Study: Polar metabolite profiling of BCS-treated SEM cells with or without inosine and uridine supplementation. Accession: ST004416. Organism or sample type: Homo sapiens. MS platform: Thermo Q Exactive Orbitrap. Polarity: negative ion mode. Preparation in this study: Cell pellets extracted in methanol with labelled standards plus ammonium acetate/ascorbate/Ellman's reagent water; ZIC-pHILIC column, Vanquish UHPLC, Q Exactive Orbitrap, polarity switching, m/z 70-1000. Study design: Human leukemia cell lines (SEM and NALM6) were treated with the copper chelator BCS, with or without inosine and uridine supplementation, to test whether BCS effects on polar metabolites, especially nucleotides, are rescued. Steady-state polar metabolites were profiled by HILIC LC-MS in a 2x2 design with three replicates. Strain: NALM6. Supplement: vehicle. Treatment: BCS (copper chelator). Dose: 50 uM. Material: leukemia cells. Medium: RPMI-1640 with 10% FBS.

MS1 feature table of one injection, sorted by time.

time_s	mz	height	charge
537	311.062	2.8e5	-
537	218.031	2.5e5	-
537	572.001	2.0e5	-
537	229.036	2.0e5	-
537	160.026	1.6e5	-
537	168.013	1.3e5	-
538	495.079	1.1e6	1
538	337.056	4.1e5	-
538	219.052	3.2e5	-
538	396.971	2.6e5	-
538	116.984	2.5e5	-
538	485.057	1.9e5	-
538	136.005	1.8e5	-
538	260.992	1.7e5	-
538	366.068	1.6e5	-
538	312.172	1.6e5	-
538	265.020	1.5e5	-
539	89.024	1.5e6	-
539	80.965	1.2e6	-
539	201.022	9.4e5	-
539	189.041	3.3e5	-
539	109.042	2.3e5	-
539	137.037	2.0e5	-
539	407.063	1.8e5	-
539	251.041	1.7e5	-
539	221.031	1.7e5	-
539	234.026	1.5e5	-
539	510.078	1.4e5	-
539	148.995	1.3e5	-
539	108.005	1.2e5	-
539	483.079	1.2e5	-
541	377.053	2.5e5	-
541	151.005	2.3e5	-
541	407.083	2.3e5	-
541	149.047	1.5e5	-
542	249.062	7.5e5	-
542	88.004	3.7e5	-
542	295.885	2.9e5	-
542	470.081	2.6e5	-
542	125.026	2.4e5	-
542	330.052	1.7e5	-
542	129.057	9.3e4	-
543	294.050	1.2e6	1
543	267.072	8.6e5	-
543	331.048	8.2e5	-
543	152.990	5.9e5	-
543	210.029	5.4e5	-
543	471.025	3.0e5	-
543	171.031	1.7e5	-
543	147.021	1.3e5	-
544	83.014	9.5e5	-
544	345.023	6.2e5	-
544	283.264	4.8e5	-
544	511.074	4.0e5	-
544	327.034	2.4e5	-
544	409.008	2.3e5	-
544	114.057	1.7e5	-
544	205.161	1.3e5	-
544	123.903	1.2e5	-
545	96.970	1.0e6	-
545	339.959	4.6e5	-
545	302.534	4.3e5	-
545	529.085	4.2e5	-
545	387.067	4.0e5	-
545	258.038	3.6e5	-
545	335.043	3.5e5	-
545	346.056	2.5e5	-
545	366.057	2.3e5	-
545	353.053	2.3e5	-
545	359.062	1.8e5	-
545	486.076	1.7e5	-
545	317.015	1.5e5	-
545	229.987	1.4e5	-
545	336.327	1.1e5	-
546	73.029	1.4e6	-
546	427.024	3.6e5	-
546	207.052	2.1e5	-
546	333.028	1.7e5	-
546	447.992	1.5e5	-
546	421.113	1.5e5	-
546	235.046	1.5e5	-
546	171.004	1.3e5	-
548	164.058	9.3e5	-
548	147.024	4.0e5	-
548	129.015	2.9e5	-
548	238.979	2.5e5	-
548	303.053	1.4e5	-
548	100.986	1.4e5	-
548	276.044	1.2e5	-
549	364.057	4.5e5	-
549	383.063	2.3e5	-
549	161.047	1.5e5	-
549	240.052	1.2e5	-
549	198.005	9.9e4	-
550	381.046	1.4e6	1
550	613.142	6.3e5	-
550	147.037	3.3e5	-
550	564.964	2.3e5	-
550	601.035	1.7e5	-
550	146.985	1.5e5	-
550	200.987	1.2e5	-
551	168.992	6.7e5	-
551	295.067	3.3e5	-
551	119.025	2.8e5	-
551	362.993	1.7e5	-
551	380.032	1.3e5	-
551	128.983	1.2e5	-
552	275.041	9.2e5	-
552	147.078	3.0e5	-
553	253.050	5.1e5	-
553	156.003	1.9e5	-
553	524.076	1.8e5	-
553	351.093	1.6e5	-
553	350.975	1.5e5	-
553	539.001	1.4e5	-
554	217.016	9.0e5	-
554	191.030	8.2e5	-
554	152.990	6.4e5	-
554	147.037	5.9e5	-
554	227.961	5.7e5	-
554	213.002	3.3e5	-
554	191.004	2.1e5	-
554	167.046	2.0e5	-
554	395.083	1.8e5	-
554	614.146	1.5e5	-
554	147.043	1.3e5	-
556	193.036	3.9e5	-
556	209.041	2.4e5	-
556	251.018	2.1e5	-
556	129.059	2.1e5	-
556	313.004	1.4e5	-
556	147.020	1.3e5	-
556	209.112	1.3e5	-
557	425.003	1.6e6	-
557	191.012	9.3e5	-
557	112.014	9.0e5	1
557	183.972	7.9e5	-
557	211.035	7.6e5	-
557	191.028	5.5e5	-
557	231.051	4.6e5	-
557	281.028	3.7e5	-
557	86.033	3.2e5	-
557	146.983	3.2e5	-
557	541.085	2.8e5	-
557	191.090	2.8e5	-
557	487.020	2.3e5	-
557	216.020	2.2e5	-
557	367.973	2.1e5	-
557	301.018	1.5e5	-
557	235.027	1.3e5	-
557	653.052	1.2e5	-
557	129.010	1.1e5	-
557	283.067	1.1e5	-
557	102.263	9.3e4	-
558	88.012	9.6e5	-
558	557.078	9.3e5	1
558	441.050	7.6e5	-
558	147.025	6.4e5	-
558	617.032	6.2e5	-
558	635.043	3.8e5	-
558	343.029	3.8e5	-
558	173.017	3.4e5	-
558	191.033	3.0e5	-
558	755.079	2.6e5	-
558	583.025	2.3e5	-
558	583.060	2.2e5	-
558	259.977	2.1e5	-
558	129.027	2.1e5	-
558	585.076	2.0e5	-
558	191.036	1.6e5	-
558	410.959	1.5e5	-
559	539.066	1.5e6	1
559	443.014	1.3e6	1
559	423.039	1.0e6	-
559	291.083	5.4e5	-
559	405.029	4.9e5	-
559	502.980	4.3e5	-
559	520.990	4.1e5	-
559	601.070	3.5e5	-
559	586.992	3.3e5	-
559	479.085	3.0e5	-
559	461.024	2.4e5	-
559	130.089	2.0e5	-
559	394.951	1.6e5	-
559	113.007	1.6e5	-
559	369.022	1.3e5	-
559	85.004	1.2e5	-
560	131.000	1.2e6	-
560	152.982	9.4e5	-
560	87.006	5.8e5	-
560	599.020	5.5e5	-
560	559.097	3.5e5	-
560	89.013	2.5e5	-
560	275.125	2.0e5	-
560	168.956	1.9e5	-
560	299.038	1.7e5	-
560	86.987	1.6e5	-
560	561.050	1.5e5	-
560	355.052	1.2e5	-
561	342.076	5.8e5	-
